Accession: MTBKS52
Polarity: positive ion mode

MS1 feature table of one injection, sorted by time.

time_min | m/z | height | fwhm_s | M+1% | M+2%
15.42 | 596.590 | 5.4e1 | 8 | 57 | -
15.42 | 602.551 | 4.9e1 | 7 | - | -
15.42 | 518.465 | 3.9e1 | 13 | - | -
15.42 | 468.447 | 2.9e1 | 5 | - | -
15.42 | 688.661 | 2.8e1 | 3 | - | -
15.42 | 601.548 | 2.0e1 | 5 | - | -
15.42 | 591.563 | 4.9e1 | 6 | - | -
15.42 | 494.459 | 4.7e1 | 8 | - | -
15.42 | 565.546 | 4.0e1 | 6 | - | -
15.42 | 492.436 | 2.9e1 | 4 | - | -
15.42 | 647.609 | 2.8e1 | 8 | - | -
15.42 | 338.340 | 2.0e1 | 5 | - | -
15.43 | 563.530 | 4.8e1 | 26 | - | -
15.43 | 650.636 | 4.4e1 | 6 | - | -
15.43 | 523.492 | 3.4e1 | 7 | - | -
15.43 | 525.503 | 3.3e1 | 6 | - | -
15.43 | 635.618 | 3.3e1 | 7 | - | -
15.43 | 645.610 | 2.2e1 | 5 | - | -
15.43 | 140.956 | 1.8e1 | 3 | - | -
15.43 | 485.477 | 1.3e1 | 3 | - | -
15.43 | 187.981 | 1.2e1 | 3 | - | -
15.44 | 616.569 | 5.4e1 | 14 | - | -
15.44 | 521.482 | 3.2e1 | 7 | - | -
15.44 | 158.964 | 2.6e1 | 6 | - | -
15.44 | 722.705 | 1.6e1 | 4 | - | -
15.44 | 464.413 | 1.1e1 | 2 | - | -
15.45 | 243.881 | 6.2e1 | 5 | - | -
15.45 | 610.621 | 4.9e1 | 6 | - | -
15.45 | 589.547 | 3.4e1 | 5 | - | -
15.45 | 484.480 | 3.2e1 | 4 | - | -
15.45 | 672.621 | 3.2e1 | 2 | - | -
15.45 | 117.959 | 2.8e1 | 17 | - | -
15.45 | 575.518 | 2.7e1 | 9 | - | -
15.45 | 470.465 | 2.7e1 | 9 | - | -
15.45 | 499.515 | 1.8e1 | 4 | - | -
15.46 | 674.643 | 3.1e1 | 6 | - | -
15.47 | 145.952 | 6.0e1 | 4 | - | -
15.47 | 553.545 | 4.9e1 | 4 | - | -
15.47 | 660.636 | 3.8e1 | 14 | - | -
15.47 | 480.443 | 3.5e1 | 11 | - | -
15.47 | 102.505 | 1.7e1 | 9 | - | -
15.47 | 794.536 | 1.7e1 | 6 | - | -
15.47 | 498.490 | 4.7e1 | 19 | - | -
15.47 | 506.462 | 4.5e1 | 13 | - | -
15.47 | 383.272 | 4.3e1 | 8 | - | -
15.47 | 688.676 | 2.9e1 | 3 | - | -
15.47 | 645.594 | 2.5e1 | 7 | - | -
15.48 | 383.265 | 4.8e1 | 6 | - | -
15.48 | 628.559 | 3.2e1 | 6 | - | -
15.48 | 114.012 | 2.3e1 | 10 | - | -
15.48 | 472.479 | 1.6e1 | 5 | - | -
15.49 | 186.976 | 6.4e1 | 4 | - | -
15.49 | 551.531 | 5.3e1 | 8 | - | -
15.49 | 611.614 | 2.8e1 | 4 | - | -
15.49 | 486.482 | 1.9e1 | 3 | - | -
15.50 | 498.484 | 4.9e1 | 5 | - | -
15.50 | 514.517 | 3.1e1 | 3 | - | -
15.50 | 670.622 | 2.8e1 | 5 | - | -
15.50 | 457.350 | 2.0e1 | 4 | - | -
15.51 | 586.529 | 4.8e1 | 13 | - | -
15.51 | 551.520 | 4.4e1 | 4 | - | -
15.51 | 565.531 | 4.2e1 | 5 | - | -
15.51 | 507.253 | 2.5e1 | 7 | - | -
15.52 | 510.499 | 6.6e1 | 4 | - | -
15.52 | 628.572 | 3.3e1 | 8 | - | -
15.52 | 700.657 | 2.6e1 | 4 | 55 | -
15.52 | 571.581 | 1.5e1 | 6 | - | -
15.53 | 614.551 | 4.4e1 | 6 | - | -
15.53 | 595.600 | 3.1e1 | 7 | - | -
15.53 | 527.535 | 2.8e1 | 5 | - | -
15.53 | 531.455 | 1.6e1 | 4 | - | -
15.53 | 579.563 | 4.6e1 | 7 | - | -
15.53 | 567.561 | 4.5e1 | 11 | - | -
15.53 | 523.502 | 3.6e1 | 7 | - | -
15.53 | 521.485 | 3.4e1 | 4 | - | -
15.53 | 706.701 | 1.9e1 | 4 | - | -
15.53 | 671.638 | 1.7e1 | 8 | - | -
15.53 | 399.296 | 1.5e1 | 6 | - | -
15.53 | 101.965 | 1.4e1 | 5 | - | -
15.53 | 661.432 | 1.2e1 | 5 | - | -
15.54 | 650.643 | 5.6e1 | 8 | - | -
15.54 | 157.080 | 5.6e1 | 9 | - | -
15.54 | 662.641 | 4.8e1 | 7 | - | -
15.54 | 603.561 | 3.8e1 | 6 | - | -
15.54 | 140.955 | 1.7e1 | 3 | - | -
15.54 | 801.548 | 1.5e1 | 3 | - | -
15.54 | 113.515 | 1.4e1 | 6 | - | -
15.55 | 508.479 | 6.1e1 | 11 | - | -
15.55 | 223.983 | 5.3e1 | 26 | - | -
15.55 | 658.610 | 4.3e1 | 4 | 57 | -
15.55 | 532.475 | 4.1e1 | 10 | - | -
15.55 | 165.990 | 3.0e1 | 4 | - | -
15.55 | 513.525 | 1.8e1 | 4 | - | -
15.55 | 450.385 | 1.3e1 | 5 | - | -
15.56 | 496.477 | 6.5e1 | 26 | - | -
15.56 | 568.563 | 5.8e1 | 5 | - | -
15.56 | 600.539 | 5.4e1 | 3 | - | -
15.56 | 591.551 | 4.2e1 | 5 | - | -
15.56 | 549.515 | 4.0e1 | 6 | - | -
15.56 | 514.529 | 2.5e1 | 5 | - | -
15.56 | 527.525 | 2.5e1 | 7 | - | -
15.56 | 682.591 | 1.4e1 | 7 | - | -
15.56 | 136.021 | 1.4e1 | 11 | - | -
15.57 | 624.631 | 5.2e1 | 5 | - | -
15.57 | 518.457 | 3.9e1 | 7 | - | -
15.57 | 547.489 | 2.8e1 | 7 | - | -
15.57 | 483.477 | 2.2e1 | 3 | - | -
15.57 | 113.963 | 1.8e1 | 9 | - | -
15.57 | 313.909 | 1.8e1 | 4 | - | -
15.57 | 137.964 | 1.6e1 | 8 | - | -
15.58 | 648.622 | 5.7e1 | 3 | - | -
15.58 | 506.462 | 4.5e1 | 25 | - | -
15.58 | 595.586 | 4.1e1 | 6 | - | -
15.58 | 137.959 | 2.0e1 | 4 | - | -
15.58 | 632.596 | 6.1e1 | 26 | - | -
15.58 | 243.883 | 4.7e1 | 10 | - | -
15.58 | 623.625 | 3.2e1 | 5 | - | -
15.58 | 651.651 | 2.8e1 | 7 | - | -
15.58 | 677.671 | 2.1e1 | 5 | - | -
15.59 | 636.636 | 6.5e1 | 8 | 47 | -
15.59 | 537.508 | 4.8e1 | 13 | - | -
15.59 | 674.643 | 3.9e1 | 9 | - | -
15.59 | 633.626 | 3.1e1 | 4 | - | -
15.59 | 103.959 | 2.8e1 | 5 | - | -
15.59 | 114.009 | 2.1e1 | 5 | - | -
15.59 | 101.962 | 1.5e1 | 5 | - | -
15.60 | 530.467 | 3.1e1 | 4 | - | -
15.60 | 663.649 | 3.0e1 | 4 | - | -
15.60 | 686.643 | 2.8e1 | 6 | - | -
15.60 | 245.878 | 2.5e1 | 9 | - | -
15.60 | 493.445 | 1.5e1 | 7 | - | -
15.61 | 632.607 | 5.9e1 | 6 | - | -
15.61 | 577.537 | 4.4e1 | 5 | - | -
15.61 | 511.500 | 3.6e1 | 11 | - | -
15.61 | 649.388 | 3.2e1 | 6 | - | -
15.61 | 509.475 | 3.0e1 | 4 | - | -
15.61 | 670.624 | 3.0e1 | 6 | - | -
15.61 | 643.589 | 2.7e1 | 6 | - | -
15.61 | 696.625 | 1.6e1 | 4 | - | -
15.62 | 526.521 | 6.3e1 | 6 | - | -
15.62 | 186.977 | 5.4e1 | 12 | - | -
15.62 | 618.413 | 5.0e1 | 5 | - | -
15.62 | 482.464 | 4.5e1 | 6 | - | -
15.62 | 561.505 | 3.3e1 | 13 | - | -
15.62 | 675.648 | 2.7e1 | 9 | - | -
15.62 | 641.588 | 1.8e1 | 5 | - | -
15.62 | 369.281 | 1.5e1 | 5 | - | -
15.63 | 582.591 | 5.2e1 | 7 | - | -
15.63 | 638.645 | 4.6e1 | 4 | - | -
15.63 | 619.581 | 3.4e1 | 6 | - | -
15.63 | 670.612 | 2.9e1 | 4 | - | -
15.63 | 435.292 | 2.4e1 | 5 | - | -
15.64 | 553.546 | 5.3e1 | 6 | - | -
15.64 | 145.952 | 4.7e1 | 18 | - | -
15.64 | 616.398 | 4.1e1 | 6 | - | -
15.64 | 593.577 | 4.0e1 | 3 | - | -
15.64 | 615.394 | 3.9e1 | 6 | - | -
15.64 | 612.535 | 3.9e1 | 5 | - | -
15.64 | 603.568 | 3.5e1 | 3 | - | -
15.64 | 470.464 | 2.5e1 | 7 | - | -
15.64 | 513.519 | 2.4e1 | 6 | - | -
15.64 | 586.519 | 5.0e1 | 9 | - | -
15.64 | 662.646 | 4.9e1 | 3 | - | -
15.64 | 539.523 | 4.7e1 | 8 | - | -
15.64 | 484.471 | 4.4e1 | 8 | - | -
15.64 | 181.121 | 1.8e1 | 5 | - | -
15.64 | 647.424 | 1.6e1 | 5 | - | -
15.65 | 532.480 | 4.1e1 | 6 | - | -
15.65 | 589.550 | 3.6e1 | 5 | - | -
15.65 | 570.577 | 3.6e1 | 11 | - | -
15.65 | 518.469 | 3.4e1 | 5 | - | -
15.65 | 547.497 | 2.5e1 | 3 | - | -
15.66 | 660.624 | 5.5e1 | 15 | - | -
15.66 | 572.519 | 4.8e1 | 6 | - | -
15.66 | 525.509 | 4.2e1 | 8 | - | -
15.66 | 621.609 | 3.8e1 | 12 | - | -
15.66 | 500.509 | 2.5e1 | 15 | - | -
15.66 | 700.664 | 2.5e1 | 5 | - | -
15.66 | 587.534 | 2.5e1 | 10 | - | -
15.66 | 458.467 | 1.9e1 | 5 | - | -
15.66 | 117.961 | 1.3e1 | 4 | - | -
15.67 | 553.538 | 4.8e1 | 7 | - | -
15.67 | 146.979 | 3.9e1 | 34 | - | -
15.67 | 672.629 | 3.7e1 | 4 | - | -
15.67 | 528.540 | 3.2e1 | 5 | - | -
15.67 | 142.989 | 2.9e1 | 4 | - | -
15.67 | 714.660 | 2.0e1 | 2 | - | -
15.67 | 679.675 | 1.6e1 | 3 | - | -
15.67 | 114.010 | 1.5e1 | 8 | - | -
15.67 | 734.739 | 1.3e1 | 4 | - | -
15.68 | 582.580 | 6.0e1 | 3 | - | -
15.68 | 579.561 | 5.0e1 | 8 | - | -
15.68 | 645.598 | 2.9e1 | 4 | - | -
15.68 | 514.519 | 2.7e1 | 8 | - | -
15.68 | 716.689 | 2.6e1 | 5 | - | -
15.68 | 103.956 | 2.5e1 | 14 | - | -
15.68 | 681.692 | 1.6e1 | 5 | - | -
15.68 | 687.662 | 1.4e1 | 4 | - | -
15.69 | 551.526 | 5.1e1 | 11 | - | -
15.69 | 539.533 | 3.8e1 | 2 | - | -
